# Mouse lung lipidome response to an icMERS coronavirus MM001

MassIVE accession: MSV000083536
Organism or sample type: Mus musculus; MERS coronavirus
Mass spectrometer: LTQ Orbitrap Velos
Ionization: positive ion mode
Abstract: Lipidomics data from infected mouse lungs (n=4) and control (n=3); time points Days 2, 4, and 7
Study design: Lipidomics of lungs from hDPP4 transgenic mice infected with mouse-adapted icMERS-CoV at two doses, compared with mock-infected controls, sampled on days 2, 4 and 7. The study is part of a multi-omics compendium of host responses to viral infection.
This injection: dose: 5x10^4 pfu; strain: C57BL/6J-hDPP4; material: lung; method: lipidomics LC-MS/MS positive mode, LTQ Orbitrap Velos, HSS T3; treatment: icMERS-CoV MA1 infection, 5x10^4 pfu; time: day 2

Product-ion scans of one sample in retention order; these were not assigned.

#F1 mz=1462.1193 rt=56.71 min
577.751 31
603.729 41
604.749 4
717.311 4
718.728 100
738.731 3
744.000 5
744.722 55
1403.391 3

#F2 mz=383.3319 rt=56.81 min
135.137 24
147.186 13
161.184 15
175.209 10
189.166 11
203.238 14
217.257 15
229.223 12
243.235 20
257.224 12
327.275 14
347.431 13
365.380 100
366.404 22

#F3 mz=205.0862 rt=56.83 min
145.150 4
149.068 100
161.074 4
164.009 45
187.184 28
188.125 3

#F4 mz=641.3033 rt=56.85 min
267.170 10
283.264 17
285.242 7
287.233 13
337.299 15
339.291 14
359.296 8
531.600 6
549.525 29
557.538 6
567.593 8
622.862 42
623.635 100
624.385 12

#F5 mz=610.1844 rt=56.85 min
149.045 18
167.993 5
221.084 27
239.095 13
255.232 9
281.051 14
283.263 61
285.010 27
299.062 19
311.294 10
355.070 100
400.984 10
415.037 10
418.995 7

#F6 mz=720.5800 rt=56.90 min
184.059 100
185.039 22
186.029 6
478.412 4
479.415 6
480.403 3

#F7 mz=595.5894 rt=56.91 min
142.173 4
184.070 4
281.296 22
282.279 100
299.305 45
301.136 4
310.365 4
378.303 4
382.262 4

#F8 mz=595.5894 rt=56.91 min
537.627 100

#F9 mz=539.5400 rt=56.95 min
281.295 14
282.280 48
283.282 100
284.286 57
299.306 18
300.309 37
301.312 23

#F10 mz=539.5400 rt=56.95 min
519.738 4
520.690 8
521.675 100

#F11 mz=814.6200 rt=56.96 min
184.075 100
185.076 28
186.093 10
629.720 17
673.772 4
771.678 6
796.789 3

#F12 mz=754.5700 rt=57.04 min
364.341 77
365.315 100
366.308 49
389.357 22
390.371 43
391.355 35
613.688 76
695.685 7
736.660 46

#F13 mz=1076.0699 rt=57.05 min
427.292 18
449.442 30
465.421 25
537.643 21
538.631 34
539.683 27
596.007 17
655.763 68
734.850 85
791.701 34
802.772 20
1044.036 17
1057.939 100
1059.065 47

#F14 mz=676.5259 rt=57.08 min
313.304 20
364.313 100
658.622 14

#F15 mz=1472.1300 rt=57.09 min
603.700 45
604.693 35
718.672 50
719.740 100
720.781 82
734.716 30
735.810 51
736.755 50
737.775 20
744.978 33
745.684 35
746.808 21
753.691 41
754.901 26

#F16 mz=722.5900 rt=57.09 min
184.073 100
185.077 25
186.078 12

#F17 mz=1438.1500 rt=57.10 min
718.732 100
719.707 79
720.666 71
732.711 16
733.699 13
734.692 8
901.745 10
902.762 9
903.867 5
1378.349 4
1379.255 5

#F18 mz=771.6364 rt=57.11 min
184.123 100
185.119 14
603.707 22
629.735 6
630.710 7
631.705 46
713.637 7
754.817 17

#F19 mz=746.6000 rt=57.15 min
184.096 100
185.111 23
186.124 7
505.500 4
605.692 27

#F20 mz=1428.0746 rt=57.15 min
364.291 23
389.310 16
535.710 3
611.728 10
676.561 20
734.675 4
752.632 100
898.855 14
974.907 11

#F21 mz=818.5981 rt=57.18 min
184.102 78
550.480 12
633.684 100
695.587 3
759.672 21

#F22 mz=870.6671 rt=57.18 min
684.777 5
685.769 100
729.812 18
811.751 4
812.811 12
852.787 5

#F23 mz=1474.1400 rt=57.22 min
655.883 9
657.730 10
719.682 8
720.861 56
721.862 100
722.973 38
744.738 14
753.500 12
754.772 49
796.913 9
891.607 11
937.130 18
1185.825 8
1455.975 10

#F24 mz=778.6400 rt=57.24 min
184.186 4
385.421 15
386.431 32
387.420 20
388.395 5
389.481 28
390.404 73
391.386 5
392.432 62
393.443 100
394.437 52
416.426 7
637.766 18
760.753 54

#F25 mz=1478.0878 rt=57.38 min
385.341 10
392.393 21
635.788 8
702.687 14
718.735 16
720.750 8
732.712 6
734.703 18
744.755 26
758.663 12
760.825 16
776.652 100
953.009 10
998.966 8

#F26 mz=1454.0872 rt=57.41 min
364.270 11
389.378 6
702.766 7
703.706 8
719.753 8
720.713 100
721.699 45
734.661 88
735.690 37
748.661 17
749.757 6
752.655 30
753.640 31
917.752 8

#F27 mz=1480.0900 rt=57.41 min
390.351 18
392.334 24
702.621 22
703.637 20
720.688 48
734.681 66
735.714 16
744.756 14
745.710 15
746.742 67
760.706 45
776.703 37
777.691 71
778.703 100

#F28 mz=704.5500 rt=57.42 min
184.073 67
185.077 6
266.284 4
313.274 21
314.277 33
315.280 17
339.289 56
340.293 100
341.296 66
364.261 11
365.265 16
366.267 8
391.280 4
392.282 4

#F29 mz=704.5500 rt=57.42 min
184.145 9
314.357 6
339.405 14
340.422 23
341.417 14
364.388 70
365.379 100
366.364 56
390.385 21
391.393 37
392.376 23
535.640 4
685.743 7
686.727 46

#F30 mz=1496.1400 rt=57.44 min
603.627 21
653.657 98
720.692 39
721.699 28
734.647 18
735.656 21
744.668 25
747.780 20
748.771 26
760.773 18
761.719 28
774.715 19
775.702 33
794.707 100

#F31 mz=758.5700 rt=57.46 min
184.115 100
294.361 58
603.667 3
617.715 38
698.644 3
699.653 7

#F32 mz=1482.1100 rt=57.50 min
390.312 12
720.737 47
721.694 34
734.664 63
735.692 62
746.676 71
747.713 100
748.735 27
760.724 27
761.734 39
762.843 17
778.751 19
779.678 24
780.789 17

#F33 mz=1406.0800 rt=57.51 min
339.373 13
340.334 9
364.355 28
365.448 18
390.355 10
561.743 11
562.676 15
563.604 7
685.697 6
702.701 60
703.700 100
704.679 53
925.915 25
926.998 26

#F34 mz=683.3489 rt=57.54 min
309.357 73
340.090 23
537.756 8
550.707 4
559.696 6
562.638 5
584.744 5
665.034 8
666.319 100

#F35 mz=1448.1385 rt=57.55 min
364.347 10
603.691 42
604.697 100
605.656 45
629.859 34
678.791 10
702.761 23
703.803 34
704.767 25
744.709 34
745.696 49
746.819 63
770.818 12
969.064 8

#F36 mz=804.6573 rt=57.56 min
184.113 15
385.392 17
386.362 29
387.394 14
388.414 16
417.388 10
418.406 69
419.417 100
420.450 55
605.641 12
619.831 22
635.636 39
663.656 18
786.802 42

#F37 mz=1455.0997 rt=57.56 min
613.685 65
614.676 69
702.630 18
703.724 10
720.735 24
721.734 43
722.728 39
734.710 23
735.708 37
736.790 25
749.764 7
753.755 17
754.703 100
755.666 92

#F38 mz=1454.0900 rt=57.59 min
364.297 20
389.329 13
702.582 25
718.636 11
719.718 16
720.721 100
721.798 8
733.696 8
734.669 90
735.712 22
748.776 15
752.609 99
924.977 11
974.918 13

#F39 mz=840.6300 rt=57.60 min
184.085 100
185.078 28
186.054 8
655.678 17

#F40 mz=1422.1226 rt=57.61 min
575.456 15
577.692 23
703.721 12
704.736 13
718.722 13
719.744 25
720.777 100
776.691 14
799.815 11
856.837 12
1044.795 15
1150.963 12
1363.159 12
1404.562 14

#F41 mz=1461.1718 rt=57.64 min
614.751 16
617.768 74
618.739 64
702.586 22
703.734 37
718.987 22
733.821 19
756.813 15
758.616 100
759.779 56
761.374 17
982.178 20
1148.418 27
1428.725 17

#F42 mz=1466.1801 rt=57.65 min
718.723 12
719.768 13
720.754 83
721.761 8
733.818 4
734.774 16
746.018 8
746.795 100
747.771 24
748.746 6
760.761 15
903.815 6
929.818 9
1407.423 5

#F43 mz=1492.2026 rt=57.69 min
734.743 8
746.737 100
747.736 38
748.661 3
759.839 9
760.776 17
761.733 6
917.779 11
929.869 8
930.824 3

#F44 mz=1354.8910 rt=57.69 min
408.245 17
648.633 15
746.869 20
747.657 20
786.811 100
787.680 76
814.049 12
814.844 33
1083.024 18
1237.097 21
1237.979 22
1296.100 30
1297.309 13
1337.085 48

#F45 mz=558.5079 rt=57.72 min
285.313 53
313.314 61
523.600 100
541.378 81

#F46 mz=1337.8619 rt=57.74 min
632.933 43
768.754 79
772.836 87
786.827 94
801.928 56
810.830 37
957.067 38
971.795 40
973.073 78
1030.642 61
1107.860 57
1134.962 59
1319.867 100
1321.732 43

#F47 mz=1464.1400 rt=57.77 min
718.689 57
719.936 4
720.788 17
732.747 12
734.751 5
744.954 16
746.735 100
758.682 3
759.760 4
760.738 12
762.804 19
901.899 13
929.798 6
1405.335 5

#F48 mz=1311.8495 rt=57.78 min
494.271 4
566.784 25
605.812 4
698.441 4
726.902 4
746.725 100
930.908 5
938.778 3
1040.936 4
1198.913 4
1228.168 3
1252.340 4
1294.094 17
1295.136 7

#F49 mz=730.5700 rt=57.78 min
184.087 7
339.347 16
340.336 23
341.357 12
390.354 70
391.365 100
392.353 64
561.609 4
711.703 9
712.681 30

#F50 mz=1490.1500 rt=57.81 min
718.817 10
720.816 23
744.805 87
745.819 7
746.802 100
758.802 9
760.764 13
762.728 100
770.766 28
771.840 8
772.806 23
786.837 9
927.917 12
1431.469 9

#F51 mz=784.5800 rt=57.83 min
184.135 9
601.719 14
643.741 11
725.063 8
725.681 100
726.340 5

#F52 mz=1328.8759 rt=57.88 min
184.073 100
185.076 12
263.053 6
269.137 6
305.833 6
1200.754 7
1257.439 15
1285.944 11
1286.340 11
1287.255 22
1295.736 9
1297.196 14
1298.957 10
1305.188 7

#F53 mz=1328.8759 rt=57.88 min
566.814 12
567.728 8
762.755 100
763.771 46

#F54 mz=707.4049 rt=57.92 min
184.056 100
184.953 11
322.027 22
333.385 25
351.346 93
371.118 3
563.707 5
564.681 13
565.633 48
566.627 26
609.579 4
688.917 6
690.348 66

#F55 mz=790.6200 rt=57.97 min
184.133 100
185.119 23
186.106 7
605.706 13
649.637 3
747.679 9

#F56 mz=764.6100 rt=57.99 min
184.070 100
185.072 33
186.054 11

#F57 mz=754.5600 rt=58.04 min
361.324 13
362.362 23
363.348 15
392.353 64
393.383 100
394.353 57
613.668 14
736.656 36

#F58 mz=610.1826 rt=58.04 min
149.045 17
167.055 4
221.084 27
239.095 14
266.999 4
281.051 14
285.010 27
299.062 19
344.977 5
355.070 100
400.984 11
415.037 10
418.995 7

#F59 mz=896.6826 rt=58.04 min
126.063 6
183.087 6
184.073 100
185.075 11
196.975 7
244.763 6
314.665 6
617.105 6
629.029 5
700.588 6

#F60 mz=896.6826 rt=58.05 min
319.345 5
579.648 6
610.372 3
709.797 6
711.745 54
763.752 19
764.785 40
765.758 100
836.662 4
837.843 6
838.822 66
861.982 4
878.868 12
879.882 4
